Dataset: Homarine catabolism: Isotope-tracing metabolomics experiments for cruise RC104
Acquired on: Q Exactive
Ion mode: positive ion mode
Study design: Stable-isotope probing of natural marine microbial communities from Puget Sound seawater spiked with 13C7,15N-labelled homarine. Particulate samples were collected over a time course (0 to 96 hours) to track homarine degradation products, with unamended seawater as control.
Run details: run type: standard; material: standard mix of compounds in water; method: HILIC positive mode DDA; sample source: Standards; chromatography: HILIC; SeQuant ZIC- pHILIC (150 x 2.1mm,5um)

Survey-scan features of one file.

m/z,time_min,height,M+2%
155.1178,6.58,7.9e3,-
229.1909,6.58,7.6e3,-
107.0495,6.58,6.8e3,-
84.0580,6.60,3.3e4,-
120.9724,6.60,2.4e4,-
218.1988,6.60,1.3e4,-
231.9292,6.60,1.3e4,-
304.2845,6.60,8.8e3,-
234.9178,6.60,8.5e3,-
262.1436,6.60,8.2e3,-
278.2025,6.60,8.1e3,-
240.1705,6.60,8.1e3,-
128.0820,6.60,8.0e3,-
125.0709,6.60,7.7e3,-
226.9364,6.60,7.6e3,-
67.0298,6.60,7.5e3,-
219.1622,6.60,6.5e3,-
78.9563,6.63,2.1e4,-
162.9290,6.63,1.1e4,-
343.1361,6.63,8.5e3,-
126.0548,6.63,8.1e3,-
128.0706,6.63,7.8e3,-
217.8388,6.63,7.8e3,-
268.1542,6.63,7.2e3,-
171.0652,6.65,1.7e4,-
235.1369,6.65,1.1e4,-
248.9407,6.65,6.5e3,-
338.1807,6.67,2.5e4,-
186.9440,6.67,2.4e4,-
277.9218,6.67,9.7e3,-
124.0759,6.67,9.4e3,-
247.1288,6.67,8.9e3,-
132.0557,6.67,8.7e3,-
121.0887,6.67,8.3e3,-
133.0972,6.67,8.2e3,-
195.1225,6.67,8.2e3,-
140.0107,6.67,8.0e3,-
213.1386,6.67,7.4e3,-
237.1962,6.67,6.8e3,-
122.0065,6.70,3.1e4,-
184.0030,6.70,9.3e3,-
155.0815,6.70,9.1e3,-
197.0084,6.70,7.9e3,-
90.1112,6.70,6.8e3,-
137.9838,6.72,1.6e4,-
226.1801,6.72,1.3e4,-
521.3583,6.72,1.1e4,-
129.1023,6.72,1.1e4,-
151.0116,6.72,8.8e3,-
202.9216,6.72,8.5e3,-
274.0568,6.72,7.5e3,-
207.0589,6.72,7.1e3,-
222.1121,6.72,7.1e3,-
163.0328,6.74,1.1e4,-
168.0254,6.74,1.1e4,-
240.2322,6.74,8.9e3,-
113.0712,6.74,8.4e3,-
392.2873,6.74,7.3e3,-
206.0273,6.76,3.3e4,-
166.0862,6.76,8.5e3,-
203.9555,6.76,7.7e3,-
208.1810,6.76,7.2e3,-
235.0999,6.79,1.2e4,-
330.2637,6.79,9.4e3,-
181.0309,6.79,8.6e3,-
124.0040,6.79,6.8e3,-
218.9741,6.81,9.1e3,-
210.0583,6.81,8.4e3,-
83.1007,6.84,1.1e4,-
118.1229,6.86,1.0e4,-
193.0948,6.86,7.6e3,-
154.0974,6.86,6.6e3,-
171.1379,6.91,6.9e3,-
275.0908,6.93,9.2e3,-
117.1389,6.96,6.9e3,-
215.0891,6.98,1.1e4,-
422.2019,7.03,2.8e4,-
231.9804,7.03,2.6e4,-
172.1525,7.03,6.5e3,-
137.0458,7.05,9.3e3,-
100.0248,7.05,8.3e3,-
394.1705,7.08,9.6e3,-
162.9768,7.10,7.2e3,-
249.9784,7.13,1.2e4,-
116.0022,7.13,1.0e4,-
316.2844,7.13,8.0e3,-
110.0603,7.13,6.6e3,-
124.0758,7.17,8.0e3,-
111.0668,7.17,7.9e3,-
234.0971,7.20,1.3e4,-
157.0972,7.20,8.5e3,-
264.0178,7.20,7.9e3,-
226.2107,7.20,7.7e3,-
201.2073,7.22,3.1e4,-
127.0452,7.22,1.7e4,-
166.9801,7.22,1.2e4,-
195.1225,7.22,9.9e3,-
318.1119,7.22,8.8e3,-
247.9544,7.22,7.6e3,-
103.0394,7.22,7.3e3,-
